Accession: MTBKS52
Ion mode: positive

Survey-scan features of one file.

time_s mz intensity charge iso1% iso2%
1001 393.305 2.4e2 - - -
1001 371.324 5.6e1 - - -
1009 536.180 6.7e1 - - -
1012 391.296 6.0e1 - - -
1016 606.602 4.4e1 - - -
1016 596.606 4.3e1 - - -
1017 580.581 4.4e1 - - -
1019 321.322 1.9e2 - - -
1019 340.360 1.8e2 - - -
1019 338.323 2.4e3 - - -
1019 675.686 3.2e2 1 46 -
1019 250.183 2.7e2 - - -
1019 228.201 1.3e2 - - -
1019 266.179 1.2e2 - - -
1019 406.335 8.0e1 - - -
1019 360.334 4.7e1 - - -
1020 312.336 8.1e1 - - -
1020 677.706 4.4e1 - - -
1023 596.613 5.3e1 - - -
1024 592.584 4.6e1 - - -
1025 580.589 4.4e1 - - -
1025 621.613 4.1e1 - - -
1026 763.523 1.1e2 - - -
1026 144.986 8.0e1 - - -
1026 750.533 2.4e2 1 53 -
1026 708.528 1.1e2 - - -
1026 763.536 9.6e1 - - -
1026 709.522 6.3e1 - - -
1026 632.616 5.6e1 1 58 -
1026 608.615 5.5e1 - - -
1027 764.546 1.8e2 1 38 -
1027 664.468 5.0e1 - - -
1027 578.569 5.0e1 - - -
1027 742.514 4.4e1 - - -
1027 685.445 1.2e2 - - -
1027 663.473 8.0e1 - - -
1027 765.543 5.9e1 - - -
1028 568.586 4.4e1 - - -
1028 102.130 5.3e1 - - -
1028 646.631 4.4e1 - - -
